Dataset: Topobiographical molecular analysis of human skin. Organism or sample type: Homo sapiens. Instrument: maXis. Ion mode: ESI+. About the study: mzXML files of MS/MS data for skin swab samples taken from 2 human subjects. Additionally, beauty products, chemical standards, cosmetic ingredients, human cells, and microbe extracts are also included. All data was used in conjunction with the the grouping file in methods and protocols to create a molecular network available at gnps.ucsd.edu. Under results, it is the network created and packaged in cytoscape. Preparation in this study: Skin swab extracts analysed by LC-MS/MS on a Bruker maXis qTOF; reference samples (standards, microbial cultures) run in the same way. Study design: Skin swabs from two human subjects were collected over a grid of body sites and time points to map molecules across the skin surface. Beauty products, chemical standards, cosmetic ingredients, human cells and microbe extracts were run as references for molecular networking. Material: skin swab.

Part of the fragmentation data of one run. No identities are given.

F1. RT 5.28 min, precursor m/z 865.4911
strong (>30%): 111.0424 155.0705
medium (5-30%): 119.0837 127.0760 147.0789 175.1138 177.0520 211.1239 215.0917 217.1084 218.1145 219.1082 221.1319 273.0686 290.1876 296.2137 317.1622 320.1543 338.2702 383.2965 389.1814 444.0957 514.3123 523.2820 555.1710 592.0969 617.3301 862.4608

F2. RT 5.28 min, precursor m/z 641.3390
strong (>30%): 91.0592 97.0614 117.0728 119.0857 121.0984 128.0626 129.0680 133.1011 143.0653 147.0404 154.0908 157.1167 161.1322 164.7923 186.0911 197.1350 199.1483 211.1268 222.1561 227.0489 282.2925 335.2116 337.1050 365.1295 436.7393 453.2898 602.3983 623.9876

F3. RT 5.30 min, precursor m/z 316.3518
strong (>30%): 149.0597
medium (5-30%): 105.0344 106.0365 106.0852 150.0609 155.1041 156.1079 301.2206
weak (<5%): 102.8556 113.0731 208.0439 208.1041 217.1407 240.0776 254.1096 258.1892 261.1915 262.1307 270.1783 279.2332

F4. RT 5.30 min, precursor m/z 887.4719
strong (>30%): 105.0734 125.0597 128.0828 137.0627 151.0821 155.0665 166.0863 175.1128 243.1063 263.1296 331.1622 343.1661 401.2887 502.3431 545.2834 561.3487 575.3354 586.3100 619.4215 654.4085 671.2807 706.3086 738.3809 774.3323 805.2991 867.4243 883.4505 884.3403

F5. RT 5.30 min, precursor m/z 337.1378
strong (>30%): 335.2178
medium (5-30%): 106.0377 107.0865 117.0636 119.0858 121.0970 123.0830 129.0658 160.9959 163.1119 165.0910 185.0915 187.1286 203.1006 205.1488 218.0411 233.1534 245.1660 252.0599 275.1590 281.1311 281.1911 291.1978 299.1708 319.1870 321.1654 335.1860

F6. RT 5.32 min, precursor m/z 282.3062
strong (>30%): 93.0604 95.0814 97.0967 121.0992 138.1356 151.1604 155.0822 165.0885 175.0049 183.0629 189.1304 203.1800 205.1859 213.1714 223.1381 232.1526 235.2133 246.0698 249.1861 252.1168 252.2695 253.2687 258.1062 259.0815 263.1968 264.2662 266.2708 280.2251

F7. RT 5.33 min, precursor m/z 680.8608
strong (>30%): 337.1050 365.1340
medium (5-30%): 155.0721 223.1282 237.1047 247.1783 249.1547 267.0013 267.1753 335.2162 338.1080 339.1741 354.8817 365.1921 365.2290 366.1381 366.2021 367.1996 367.2382 371.1325 433.1979 457.3629 485.2799 676.1993 677.8148 678.2483 678.3891 678.8196

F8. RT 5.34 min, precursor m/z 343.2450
strong (>30%): 105.0337 163.0762 325.2007
medium (5-30%): 125.0940 130.0413 137.0977 149.0571 153.0914 156.1099 160.9934 161.0884 165.1319 170.0923 171.1027 175.1102 183.1037 189.1162 201.1079 225.1206 227.1288 234.1412 243.2180 289.1812 304.6780 305.2474 307.1854 307.2611 326.2058

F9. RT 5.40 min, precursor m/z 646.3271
strong (>30%): 149.0602 337.1048
medium (5-30%): 105.0335 150.0627 315.1222 316.1259 332.1484

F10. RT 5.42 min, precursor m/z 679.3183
strong (>30%): 337.1037 365.1352
medium (5-30%): 338.1101 365.1949 365.2303 366.1395 677.4200
weak (<5%): 181.1095 227.1476 337.9299 492.2687 659.4788 677.3707

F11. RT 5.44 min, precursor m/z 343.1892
strong (>30%): 105.0334 163.0764
medium (5-30%): 91.0705 97.1025 109.0998 139.0742 153.1222 164.0777 169.7966 173.0480 185.1225 187.0387 199.1219 209.1119 209.1493 237.0769 253.1753 263.1778 263.2133 277.1743 279.2305 280.1050 281.1942 283.0344 295.0891 307.2269 340.2522 341.2620

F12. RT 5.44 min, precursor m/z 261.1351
strong (>30%): 99.0835 100.0895 106.0785 111.1132 119.0727 125.0948 137.0882 139.0718 143.1070 145.0962 153.0878 159.1217 169.0512 171.0963 190.1231 207.0268 215.0273 223.1409 225.0697 225.1830 243.2146 245.2157 246.1225 258.2529 259.0735

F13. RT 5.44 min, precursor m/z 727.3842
strong (>30%): 105.0693 123.0454 123.0785 137.1301 141.0713 155.0811 167.1127 169.1018 173.0951 225.1628 241.0612 243.1526 259.1708 283.1448 285.1807 286.1838 307.1677 356.2123 365.1617 408.6949 416.0650 472.1805 514.6276 588.0633 647.3224 647.4075 709.4292 723.3606

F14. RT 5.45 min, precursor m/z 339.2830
strong (>30%): 337.1044
weak (<5%): 163.0761

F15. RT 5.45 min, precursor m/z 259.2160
strong (>30%): 125.0945 157.1042 171.0997 187.1449 189.1116 197.1936 225.1819 241.1776
medium (5-30%): 95.0910 97.1025 115.0557 117.0915 121.1057 125.0585 133.0995 153.0876 159.1394 164.0579 164.0783 164.1114 178.1490 185.1483 199.1417 203.1714 223.1024 226.1821 241.1385 247.1250

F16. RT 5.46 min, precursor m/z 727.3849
strong (>30%): 82.0696 105.0680 160.9934 169.0988 183.1187 196.1156 225.1630 226.1699 257.1551 284.2971 337.1045 382.2189 405.2335 407.2302 409.2218 465.2975 487.2310 647.3227 724.3707 725.3732
medium (5-30%): 128.0603 133.0652 156.1139 195.0134 219.1405 380.7198 391.3062 467.2209

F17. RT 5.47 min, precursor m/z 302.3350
strong (>30%): 284.2944
medium (5-30%): 155.1054 183.1020 209.1898 255.2876 266.2857 267.2894 269.2094 285.2942
weak (<5%): 93.0700 95.0851 106.0499 171.0817 195.1012 201.1220 205.2001 212.2467 216.1223 254.2865

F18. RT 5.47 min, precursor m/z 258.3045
strong (>30%): 106.0868 109.1030 118.0942 125.0986 159.0793 163.0749 168.0962 171.0981 189.1060 205.0720 205.1204 206.1640 211.1297 215.1850 216.0434 225.1959 227.0459 231.1418 240.2623 241.2096 248.0355 256.2696

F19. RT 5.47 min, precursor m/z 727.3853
strong (>30%): 99.0421 107.0824 128.0635 139.0719 153.0756 163.1153 183.1181 185.1376 215.0684 222.2243 226.1642 227.1628 249.0794 254.1319 284.1530 323.1676 337.1014 345.2098 347.1483 362.1401 387.2148 427.2162 486.3711 487.2134 565.7905 646.3361 677.8859 725.3997

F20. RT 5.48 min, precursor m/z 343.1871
strong (>30%): 105.0336 163.0746
medium (5-30%): 106.0384 113.0985 149.1358 150.1013 154.0094 162.8810 164.0770 171.0973 179.1069 213.0930 219.2024 233.0684 247.1251 257.1711 270.1620 287.1910 291.2453 295.0855 307.2148 309.2033 309.2394 320.1685 323.2141 341.2513 343.1875
weak (<5%): 167.1078

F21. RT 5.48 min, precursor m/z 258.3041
strong (>30%): 163.0745 164.0773 229.1089 242.2793
medium (5-30%): 98.1024 105.0307 106.0349 107.0865 111.0798 111.1238 113.1281 116.9690 119.0620 124.9897 131.9437 140.1127 142.0682 145.9983 158.9765 167.1438 193.1604 215.0567 217.0763 220.2045 221.1378 241.2035 247.0939 256.1481

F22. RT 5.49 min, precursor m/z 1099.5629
strong (>30%): 117.0706 123.0793 143.0862 169.1031 171.0817 179.0658 181.1231 210.1428 231.1194 235.1676 270.1432 417.2412 477.2648 521.2574 559.2516 619.2812 680.3157 739.3367 799.3441 859.3661 860.3625 919.3970 920.3977 979.4070 983.5675 1094.4995 1096.4963 1097.4932

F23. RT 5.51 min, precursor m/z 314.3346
strong (>30%): 149.0598 296.2936
medium (5-30%): 105.0340 150.0604 277.2118 297.3020 299.0642
weak (<5%): 106.0360 123.0842 297.2343

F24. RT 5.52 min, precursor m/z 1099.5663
strong (>30%): 116.8765 129.0709 179.0870 183.0978 189.1221 193.1009 208.1442 219.1162 226.1360 227.1429 233.1290 237.1689 259.1486 263.1470 358.2256 370.1065 739.3167 740.3259 799.3439 859.3621 860.3597 919.3734 919.4597 921.3964 980.4163 1095.5005 1096.5267 1097.5046

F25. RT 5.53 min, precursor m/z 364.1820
strong (>30%): 105.0331 177.0909 226.1659 267.1555 305.1077 323.1195 341.1306 348.2545
medium (5-30%): 92.0542 95.0852 100.8849 121.1035 131.1068 151.1457 155.1069 164.0770 177.0176 192.1777 197.1936 244.1677 249.1413 271.0516 278.1420 278.1884 312.1959 332.1326 341.6870 361.2075

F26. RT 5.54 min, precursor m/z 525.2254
strong (>30%): 121.1007 123.1161 124.9896 132.0922 149.1454 153.0732 163.1076 169.0876 195.0912 200.1081 221.1515 227.1238 233.0827 234.1567 251.1894 265.1725 317.2197 331.2382 373.2094 377.2633 407.2063 409.1566 472.3530 489.2948 489.3424 493.3036 507.3690 523.3034

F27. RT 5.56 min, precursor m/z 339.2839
strong (>30%): 337.1053
medium (5-30%): 337.2354
weak (<5%): 105.0308 151.1115 193.1603 263.1715 336.1925

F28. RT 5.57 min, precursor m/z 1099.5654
strong (>30%): 113.0942 143.1057 179.8275 185.0969 197.1266 209.1395 219.1170 234.1319 281.1011 288.1588 295.1742 335.1980 358.2322 537.2689 563.2912 598.4906 620.2886 657.3364 679.3087 704.9142 799.3483 800.3536 859.3736 979.4081 980.3990 1041.4690 1095.4976 1095.5529

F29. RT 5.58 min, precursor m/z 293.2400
strong (>30%): 223.1333 275.1989
medium (5-30%): 93.0680 95.0507 96.0535 108.0536 109.0646 109.1040 123.0807 133.1013 135.1166 137.0968 147.0868 147.1153 149.0955 163.0788 163.1110 167.1462 171.1003 173.1187 224.1385 237.1505 247.2059 249.2173 256.1166 275.1516 276.2016 277.2112

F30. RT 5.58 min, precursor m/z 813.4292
strong (>30%): 113.0625 121.1057 123.0896 123.1160 132.0875 133.0972 141.0721 147.1150 185.1266 197.1293 199.1500 209.1321 251.1815 283.1683 292.1926 293.1995 307.1643 311.2020 315.1962 383.7674 412.1228 453.2347 485.3671 513.2454 521.7881 653.8284 809.3946 810.4037

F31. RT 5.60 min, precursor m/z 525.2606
strong (>30%): 99.0440 133.0582 135.1096 144.0657 155.1018 159.1669 163.1118 172.1286 177.1339 179.1065 209.1427 213.1422 221.1465 228.1886 234.1927 261.1134 268.1556 268.2273 273.2228 290.1535 344.7331 353.2526 357.2000 366.1379 373.2650 433.0858 465.3187 481.1534

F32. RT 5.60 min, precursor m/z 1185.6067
strong (>30%): 128.9460 141.0692 163.1169 165.0730 193.0979 235.1491 253.1247 277.1644 443.2726 467.3066 503.2824 534.7437 541.2927 825.3607 885.3797 886.4189 934.4952 946.4202 1006.4300 1007.4283 1065.4537 1066.4366 1067.4686 1125.4625 1126.5110 1127.4706 1180.5409 1183.5413

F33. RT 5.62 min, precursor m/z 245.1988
strong (>30%): 125.0946 135.0805 153.0899 171.1382 199.1320 217.1429
medium (5-30%): 91.0560 97.1001 99.0737 105.0717 107.0843 108.0890 111.0805 126.0972 153.0485 158.9864 160.9505 165.1651 171.1054 180.9223 199.1669 200.1330 209.0747 211.1382 218.1507 219.0858 222.9806 229.1539

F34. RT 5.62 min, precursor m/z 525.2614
strong (>30%): 109.1025 127.0767 152.0441 181.1176 185.0563 185.1375 189.1267 189.1604 211.1341 244.0434 251.0413 257.1918 267.1505 282.1788 288.1554 293.2135 303.2184 305.0980 315.2245 318.1401 342.2311 345.1690 352.2047 381.2554 385.1555 429.2340 505.3434 523.3396

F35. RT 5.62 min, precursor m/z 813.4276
strong (>30%): 105.0714 129.0729 167.0871 181.0976 185.1348 193.1022 201.1157 207.1214 209.1465 210.1403 237.1230 251.1867 258.1413 283.0881 293.1077 335.2307 372.2303 393.2099 395.9137 441.7563 453.2236 513.2471 602.6957 633.2817 656.3477 717.8271 802.3506 809.4684

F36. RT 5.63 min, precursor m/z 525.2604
strong (>30%): 109.0667 109.1027 117.0893 143.1080 153.0952 163.0772 195.0994 210.0763 223.1219 227.1387 261.1102 284.0523 289.1113 291.1637 291.2010 292.1451 293.2064 323.2174 337.2343 341.2386 362.1928 379.1927 409.1092 412.3288 437.2775 450.3058 469.8117 473.2053

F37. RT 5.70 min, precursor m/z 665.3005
strong (>30%): 337.1043 351.1212 352.1256
medium (5-30%): 109.0667 117.0916 119.0859 165.1243 167.1078 195.1023 231.1781 251.1327 253.1669 292.1860 307.1366 338.1094 349.1925 352.2347 353.1234 353.2123 428.2173 456.2070 492.3001 509.1937 509.2744 527.3307 589.2892 592.5324 663.4030

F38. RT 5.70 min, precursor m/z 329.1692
strong (>30%): 149.0591 163.0753
medium (5-30%): 91.0574 93.0642 99.0777 105.0337 106.0367 119.0479 120.0526 123.1183 141.9734 143.1081 150.0607 164.0780 179.1776 209.1208 211.1672 213.1162 227.0969 261.1102 268.2177 286.2820 291.1946 291.2250 295.2304
weak (<5%): 147.1199 207.2102 210.1312

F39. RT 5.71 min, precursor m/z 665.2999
strong (>30%): 337.1035 351.1189
medium (5-30%): 109.1000 128.0626 139.0696 146.1016 149.0556 156.1040 161.1347 191.1016 221.1437 237.1323 268.1624 295.2256 338.1067 339.2364 343.2251 352.1257 353.0767 365.1620 425.1574 427.1975 497.9677 511.3091 518.6866 586.8447 587.3746 665.3081

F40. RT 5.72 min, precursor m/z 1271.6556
strong (>30%): 131.0818 135.0823 235.1422 244.1429 299.1791 327.1993 369.3474 409.2586 529.2887 559.3484 588.2809 589.3100 698.4362 732.3392 791.3699 912.4280 971.4197 1031.4557 1032.4414 1091.4668 1092.4615 1151.4904 1152.5081 1211.5057 1212.5287 1267.5504 1267.5941 1268.5675

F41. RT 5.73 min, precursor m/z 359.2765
strong (>30%): 163.0755 217.1438
medium (5-30%): 97.0990 105.0336 106.0371 107.0844 125.0966 135.0790 153.0913 164.0778 171.1008 171.1383 189.1126 199.1339 200.1354 218.1485 295.1960
weak (<5%): 133.0973 141.0934 157.0818 167.0692 181.1605 197.9091 220.9427 243.1466 297.2995 330.1933 350.6915

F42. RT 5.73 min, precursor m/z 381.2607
strong (>30%): 105.0694 121.0292 131.0863 137.1000 139.1095 146.1088 159.0692 162.1029 169.0876 177.1605 186.1046 187.1477 229.2172 230.0428 237.1506 246.1010 249.1579 253.1392 260.0873 278.2316 279.1843 279.2374 281.2112 316.1609 361.2325 363.2875 374.3840 379.2258

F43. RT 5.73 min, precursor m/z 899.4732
strong (>30%): 129.0669 131.0857 141.0698 142.0776 159.1161 167.0830 169.0928 179.1137 195.1133 197.1328 198.1441 207.1198 210.1399 219.9921 221.1304 223.1479 235.1416 262.1758 277.1937 297.2549 332.8615 347.2632 437.2422 479.2395 488.3464 539.2609 720.3281 895.4442

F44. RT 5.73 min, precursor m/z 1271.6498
strong (>30%): 131.0871 145.0963 171.1143 183.1167 200.0294 203.0837 290.1436 415.2168 469.2722 541.2932 589.3118 744.2440 851.3666 971.4265 1031.4335 1032.4574 1091.4634 1092.4740 1151.5037 1152.4963 1153.4789 1211.5150 1212.5048 1268.5835
medium (5-30%): 175.1128 184.0759 354.2078 360.2016

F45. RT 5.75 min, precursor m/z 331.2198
strong (>30%): 149.0593
medium (5-30%): 105.0337 150.0627
weak (<5%): 170.1129 195.0967 251.1358

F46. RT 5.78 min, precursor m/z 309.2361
strong (>30%): 165.0899 291.1958 292.1982
medium (5-30%): 109.0286 109.1005 123.0435 125.0953 131.0886 135.0783 151.1114 153.0906 163.0747 171.0995 177.1294 193.1215 205.1529 245.1885 246.1925 263.1972 273.1845 274.1863 307.0924
weak (<5%): 133.0986 261.1627 307.1883

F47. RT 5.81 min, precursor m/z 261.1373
strong (>30%): 95.0853 117.0937 121.0970 123.1161 125.0974 139.1142 167.1489 205.1602 207.1443 210.1254 244.0435 244.1180 245.1754 259.0941 259.1967

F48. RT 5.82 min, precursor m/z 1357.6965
strong (>30%): 119.0837 195.1174 219.1218 224.1461 325.1795 737.3818 997.4321 1057.4558 1058.4558 1117.4750 1177.5051 1178.5049 1237.5344 1238.5293 1240.5421 1297.5627 1298.5396 1352.6473
medium (5-30%): 105.0677 198.9903 256.1136 565.3318 589.1059 735.3625 1299.5753 1352.5959 1353.6184 1354.6182

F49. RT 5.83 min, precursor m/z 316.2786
strong (>30%): 105.0332 149.0581
medium (5-30%): 91.0535 106.0397 107.0577 107.0824 109.1020 127.0341 143.1057 146.9584 150.0616 165.1652 199.0660 211.2077 213.0872 229.0728 241.1850 258.0200 269.2543 273.1804 293.9868 295.0446 299.1812 307.1785

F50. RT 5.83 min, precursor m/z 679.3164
strong (>30%): 337.1026 365.1363 366.1353
medium (5-30%): 119.0837 135.0765 146.1112 149.0605 217.0323 227.1179 241.1788 247.1533 338.1071 364.7042 367.1394 393.3110 419.2050 468.2317 471.3087 472.3496 508.2250 535.7747 569.3148 640.4328 646.4120 646.5788 658.4586 676.4372 677.4000

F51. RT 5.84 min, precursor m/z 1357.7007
strong (>30%): 615.3345 1117.4652 1237.5378 1238.5146 1239.5405 1297.5457 1298.5447
medium (5-30%): 127.0386 145.1083 181.0856 194.1038 195.1190 207.2074 237.1323 245.1288 246.3007 419.2417 818.4202 877.4144 997.4595 1050.3518 1119.4958 1121.8655 1206.8364 1299.5481 1315.4601 1352.5806 1353.6177
